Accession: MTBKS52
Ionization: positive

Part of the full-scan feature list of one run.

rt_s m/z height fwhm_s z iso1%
852 291.610 7.1e0 4 - -
852 549.417 1.5e1 3 - -
852 101.012 1.2e1 7 - -
852 312.254 7.7e0 4 - -
852 153.972 7.1e0 3 - -
852 354.941 4.1e0 2 - -
853 186.982 3.7e1 10 - -
853 712.485 1.0e1 4 - -
853 142.994 1.7e1 8 - -
853 729.506 6.1e0 6 - -
853 102.071 3.0e0 2 - -
854 733.448 1.3e1 3 - -
854 338.336 1.0e1 9 - -
854 149.025 7.1e0 4 - -
854 293.881 6.1e0 6 - -
854 158.959 1.7e1 8 - -
854 541.194 1.6e1 5 - -
855 711.461 2.5e1 7 - -
855 100.013 2.3e1 7 - -
855 532.401 1.8e1 6 - -
855 570.454 1.4e1 5 - -
855 634.417 8.1e0 4 - -
855 311.259 2.7e1 4 - -
856 480.436 8.1e0 6 - -
856 594.591 6.1e0 4 - -
856 633.418 2.3e1 7 - -
857 245.887 2.6e1 7 - -
857 617.413 2.2e1 5 - -
857 158.966 1.5e1 6 - -
857 448.257 2.4e1 3 - -
857 487.358 1.8e1 4 - -
857 154.964 8.1e0 4 - -
858 483.281 1.9e1 4 1 17
858 144.978 1.6e1 4 - -
859 466.267 3.0e1 18 - -
859 617.432 1.5e1 4 - -
859 256.928 1.1e1 5 - -
859 614.469 1.1e1 5 - -
859 408.361 7.1e0 4 - -
859 178.984 5.1e0 3 - -
859 140.993 3.7e1 5 - -
859 112.518 3.3e1 11 - -
859 270.098 2.5e1 4 - -
859 448.266 1.9e1 7 - -
859 137.962 8.1e0 6 - -
859 185.983 6.1e0 3 - -
859 317.205 5.4e0 3 - -
860 117.965 1.5e1 12 - -
860 246.881 9.1e0 6 - -
860 110.957 4.1e0 6 - -
861 482.415 1.2e1 4 - -
861 570.471 1.3e1 5 - -
862 539.189 3.5e1 10 - -
862 223.996 3.2e1 3 - -
862 115.963 2.0e1 4 - -
862 543.189 9.1e0 3 - -
862 483.267 9.1e0 7 - -
862 102.127 7.1e0 4 - -
862 114.074 7.1e0 3 - -
862 540.565 6.7e0 4 - -
862 526.533 5.1e0 6 - -
863 142.993 1.8e1 14 - -
863 144.988 1.2e1 5 - -
863 537.197 6.1e0 5 - -
864 100.015 2.1e1 8 - -
864 476.437 5.1e0 4 - -
864 250.866 5.1e0 4 - -
865 100.010 2.4e1 14 - -
865 541.201 2.3e1 6 - -
865 113.964 1.2e1 9 - -
865 102.132 8.1e0 3 - -
866 256.909 1.6e1 5 - -
866 630.604 5.1e0 5 - -
866 112.968 7.1e0 7 - -
866 215.895 4.1e0 3 - -
867 284.909 3.0e1 4 - -
867 145.958 2.8e1 7 - -
867 606.596 1.0e1 3 - -
867 608.608 8.1e0 3 - -
867 101.965 6.1e0 6 - -
867 639.135 1.5e1 4 - -
868 302.973 1.2e1 5 - -
868 138.981 1.2e1 2 - -
868 156.988 7.1e0 2 - -
868 644.622 5.1e0 5 - -
868 688.101 4.1e0 4 - -
868 302.983 1.3e1 4 - -
869 286.908 1.8e1 6 - -
869 485.281 1.4e1 3 - -
869 367.196 1.2e1 4 - -
869 518.473 8.1e0 5 - -
869 534.519 7.1e0 4 - -
869 270.095 2.2e1 10 - -
869 624.628 5.1e0 3 - -
870 140.994 3.8e1 6 - -
870 165.992 2.1e1 6 - -
870 478.439 8.1e0 4 - -
870 167.988 7.1e0 4 - -
870 112.080 9.1e0 5 - -
870 568.616 7.1e0 4 - -
870 487.353 7.1e0 5 - -
871 113.017 3.8e1 47 - -
871 311.261 2.5e1 6 - -
871 138.971 1.0e1 7 - -
871 496.467 8.1e0 3 - -
871 571.484 4.1e0 4 - -
872 466.268 2.4e1 4 - -
872 480.454 1.5e1 2 - -
872 314.279 1.5e1 5 - -
872 313.903 1.1e1 8 - -
872 101.014 9.7e0 5 - -
872 117.962 9.1e0 7 - -
872 537.197 6.7e0 4 - -
872 114.013 6.1e0 3 - -
873 271.099 1.5e1 6 - -
874 110.015 1.6e1 4 - -
874 526.444 8.1e0 4 - -
874 778.536 1.2e1 2 1 59
874 114.017 1.2e1 8 - -
874 536.515 9.1e0 11 - -
874 630.613 7.7e0 5 - -
875 101.008 1.4e1 2 - -
875 102.093 7.1e0 5 - -
875 554.448 7.1e0 4 - -
875 654.601 4.1e0 4 - -
875 186.981 4.1e1 3 - -
875 291.891 9.1e0 6 - -
876 158.961 2.5e1 7 - -
876 256.262 2.5e1 5 - -
876 145.960 2.4e1 4 - -
876 100.014 2.2e1 7 - -
876 506.478 1.2e1 2 - -
876 117.967 1.0e1 3 - -
876 593.577 8.1e0 4 - -
876 241.888 2.0e1 6 - -
876 101.505 1.1e1 6 - -
876 449.260 1.0e1 5 - -
877 541.206 2.7e1 7 - -
877 534.507 1.2e1 7 - -
877 202.990 4.1e0 3 - -
877 156.995 1.1e1 9 - -
877 100.077 4.1e0 5 - -
878 256.266 2.9e1 6 - -
878 594.579 1.6e1 3 - -
878 112.115 6.1e0 4 - -
878 270.606 4.1e0 5 - -
878 128.955 5.1e0 4 - -
878 110.975 4.1e0 4 - -
879 141.983 4.1e1 7 - -
879 505.249 2.4e1 3 - -
879 493.452 9.4e0 4 - -
879 117.957 7.2e0 5 - -
879 685.145 7.1e0 5 - -
879 293.895 6.1e0 4 - -
879 245.877 3.7e1 7 - -
879 606.599 1.4e1 4 - -
879 494.475 1.3e1 4 - -
880 145.955 2.5e1 12 - -
880 270.099 1.8e1 4 - -
880 662.638 1.0e1 5 - -
880 655.335 8.1e0 5 - -
880 609.619 7.1e0 3 - -
880 153.963 6.6e0 4 - -
880 716.218 4.7e0 3 - -
880 506.255 7.1e0 3 - -
880 542.193 6.4e0 6 - -
881 142.991 2.3e1 11 - -
881 521.482 5.1e0 4 - -
881 466.270 2.2e1 6 - -
882 654.333 3.0e1 4 - -
882 630.590 1.0e1 6 - -
882 682.353 8.1e0 4 - -
882 639.141 1.4e1 7 - -
882 271.095 1.1e1 7 - -
882 464.424 5.1e0 4 - -
883 449.266 1.2e1 3 - -
883 388.141 1.0e1 4 - -
883 154.965 8.1e0 4 - -
883 481.455 5.1e0 6 - -
883 594.606 1.4e1 5 - -
884 284.915 3.3e1 6 1 24
884 223.993 3.1e1 5 - -
884 100.961 1.2e1 4 - -
884 593.583 6.1e0 6 - -
884 241.892 2.4e1 4 - -
884 506.464 1.1e1 4 - -
884 114.016 1.0e1 4 - -
884 291.606 8.1e0 5 - -
884 632.614 7.1e0 4 - -
884 112.702 5.1e0 4 - -
885 156.990 1.4e1 4 - -
885 165.983 1.0e1 3 - -
885 478.415 8.1e0 5 - -
885 546.498 8.1e0 5 - -
885 111.752 5.1e0 4 - -
885 596.625 1.1e1 5 - -
885 548.520 1.1e1 6 - -
885 599.519 5.2e0 6 - -
886 186.982 3.7e1 4 - -
886 244.894 1.6e1 3 - -
886 518.474 9.1e0 4 - -
886 161.976 6.1e0 3 - -
886 481.455 5.1e0 6 - -
887 182.962 4.2e1 6 - -
887 101.507 1.6e1 8 - -
887 504.454 9.1e0 5 - -
887 113.518 8.0e0 4 - -
887 505.258 3.0e1 8 - -
887 539.196 2.5e1 19 - -
887 311.261 2.0e1 12 - -
887 494.473 2.0e1 4 - -
887 102.130 1.6e1 5 - -
887 589.461 4.1e0 4 - -
888 141.987 4.5e1 5 - -
888 482.472 1.6e1 4 - -
888 494.461 1.4e1 5 - -
888 562.532 1.1e1 5 - -
888 125.973 9.1e0 4 - -
888 483.260 7.1e0 6 - -
888 306.894 5.1e0 5 - -
888 631.576 4.1e0 4 - -
888 223.989 2.9e1 4 - -
888 554.574 1.2e1 5 - -
888 578.562 1.1e1 3 - -
889 183.965 8.3e0 7 - -
889 564.536 1.4e1 3 - -
889 557.464 3.7e0 5 - -
890 541.203 2.0e1 10 - -
890 606.608 1.2e1 4 - -
890 778.567 9.7e0 3 - -
891 145.959 3.0e1 5 - -
891 256.921 1.7e1 7 - -
891 550.546 1.6e1 4 - -
891 540.187 1.3e1 2 - -
892 522.500 2.2e1 6 - -
892 582.596 1.6e1 4 - -
892 574.533 1.2e1 6 - -
892 100.958 1.2e1 4 - -
892 494.812 8.1e0 5 - -
892 125.978 1.0e1 6 - -
892 633.589 8.1e0 4 - -
892 658.503 6.1e0 5 - -
893 646.614 1.1e1 6 - -
893 282.277 1.9e1 6 - -
893 927.236 1.5e1 3 - -
893 154.966 8.9e0 2 - -
894 510.500 1.7e1 7 - -
894 552.536 1.7e1 5 - -
894 448.256 1.7e1 3 - -
894 102.130 1.5e1 5 - -
894 117.961 1.2e1 4 - -
894 137.963 8.1e0 4 - -
895 568.588 1.8e1 3 - -
895 566.566 1.7e1 5 - -
895 102.126 1.5e1 12 - -
896 114.015 1.7e1 4 - -
896 223.994 3.1e1 6 - -
896 538.549 1.6e1 5 - -
897 313.281 3.9e1 5 - -
897 241.887 2.5e1 9 - -
897 103.962 1.0e1 7 - -
897 111.945 8.1e0 5 - -
897 554.555 1.8e1 10 - -
898 574.534 1.4e1 6 - -
898 128.960 8.1e0 6 - -
899 146.982 1.5e1 4 - -
899 109.519 7.1e0 5 - -
899 402.823 6.1e0 5 - -
900 520.491 1.4e1 4 - -
900 146.987 1.8e1 3 - -
900 182.195 1.5e1 3 - -
901 518.467 1.4e1 3 - -
901 112.418 7.1e0 4 - -
902 117.963 2.2e1 5 - -
902 524.520 1.9e1 5 - -
902 102.508 9.1e0 3 - -
902 487.355 8.1e0 5 - -
902 111.696 8.1e0 5 - -
902 158.967 2.0e1 9 - -
902 648.645 1.4e1 4 - -
902 581.586 1.0e1 5 - -
903 154.970 2.0e1 4 - -
903 562.537 1.9e1 4 - -
903 615.577 1.1e1 5 - -
903 124.965 9.1e0 8 - -
903 111.605 5.1e0 5 - -
903 103.959 2.0e1 4 - -
903 494.811 1.6e1 5 - -
903 109.519 1.3e1 2 - -
903 467.260 1.0e1 5 - -
904 610.639 2.0e1 5 - -
904 113.965 1.7e1 14 - -
904 928.255 1.4e1 8 - -
904 207.018 8.1e0 3 - -
904 536.523 2.2e1 6 - -
904 131.530 7.1e0 5 - -
905 114.016 2.6e1 7 - -
905 554.575 2.0e1 5 - -
905 555.560 6.1e0 5 - -
905 145.958 4.4e1 7 - -
905 101.010 3.9e1 42 - -
905 338.342 2.2e1 3 - -
905 602.564 1.3e1 4 - -
905 112.331 9.9e0 4 - -
905 190.981 4.1e0 4 - -
906 244.882 2.8e1 4 - -
906 538.533 2.6e1 9 - -
906 566.554 2.0e1 5 - -
906 101.964 1.6e1 15 - -
906 167.988 1.3e1 3 - -
906 128.956 1.1e1 5 - -
906 594.602 2.3e1 8 - -
907 562.539 2.9e1 5 - -
907 102.128 2.0e1 4 - -
907 313.905 1.8e1 3 - -
907 100.962 1.7e1 8 - -
907 111.763 9.1e0 8 - -
907 160.976 7.1e0 4 - -
907 165.994 3.5e1 15 - -
907 113.518 1.4e1 11 - -
907 658.615 1.2e1 7 - -
907 480.466 1.0e1 6 - -
908 453.785 3.0e1 3 - -
908 927.226 1.8e1 12 - -
908 111.788 1.5e1 6 - -
908 172.985 1.3e1 4 - -
908 549.526 9.1e0 5 - -
908 111.279 8.4e0 11 - -
908 244.886 2.4e1 4 - -
908 494.810 2.3e1 4 - -
908 526.529 2.1e1 6 - -
908 136.024 1.1e1 6 - -
909 552.536 2.1e1 3 - -
909 560.513 1.8e1 7 - -
909 111.876 9.2e0 4 - -
909 507.280 3.3e1 4 - -
909 614.572 1.4e1 4 - -
909 102.507 1.4e1 11 - -
909 413.316 7.7e0 4 - -
909 391.804 7.6e0 5 - -
910 453.790 3.0e1 3 - -
910 512.502 1.8e1 4 - -
910 224.991 1.5e1 5 - -
910 101.508 4.2e1 40 - -
910 142.993 2.9e1 5 - -
910 580.584 2.6e1 6 - -
910 110.941 1.4e1 3 - -
910 635.642 1.4e1 4 - -
911 313.278 4.3e1 12 - -
911 146.978 2.6e1 5 - -
911 520.482 2.3e1 8 - -
911 285.916 1.8e1 8 - -
911 660.642 1.4e1 4 - -
911 666.662 1.1e1 5 - -
911 100.957 2.1e1 10 - -
911 117.959 2.0e1 7 - -
911 927.248 1.7e1 4 - -
911 160.982 1.0e1 8 - -
911 928.235 9.1e0 4 - -
911 124.962 9.1e0 5 - -
912 110.020 3.0e1 20 - -
912 102.130 1.5e1 5 - -
912 561.505 1.4e1 4 - -
912 142.989 3.8e1 5 - -
912 138.979 3.0e1 15 - -
912 606.605 2.3e1 7 - -
912 526.542 1.9e1 5 - -
912 632.616 1.9e1 9 - -
912 609.616 1.4e1 4 - -
912 456.447 1.0e1 4 - -
913 522.500 2.7e1 4 - -
913 610.621 2.1e1 7 - -
913 496.490 2.0e1 4 - -
913 182.194 1.2e1 4 - -
913 188.982 1.1e1 4 - -
913 541.202 1.5e1 7 - -
913 563.541 1.3e1 5 - -
913 109.519 1.1e1 9 - -
914 244.890 2.6e1 3 - -
914 100.961 2.3e1 10 - -
914 622.623 2.1e1 7 - -
914 551.537 1.8e1 11 - -
914 630.594 1.6e1 5 - -
914 471.341 1.1e1 8 - -
914 598.449 1.1e1 3 - -
914 492.444 8.1e0 7 - -
914 524.521 2.4e1 6 - -
914 634.628 2.3e1 4 - -
914 117.962 2.3e1 20 - -
914 574.523 2.0e1 9 - -
915 506.461 1.9e1 4 - -
915 158.962 1.5e1 9 - -
915 544.488 1.1e1 8 - -
915 508.486 2.7e1 11 - -
915 576.568 2.5e1 3 - -
915 534.501 2.5e1 10 - -
915 167.993 1.7e1 6 - -
915 533.488 1.3e1 6 - -
916 576.541 3.5e1 6 - -
916 594.578 2.2e1 3 - -
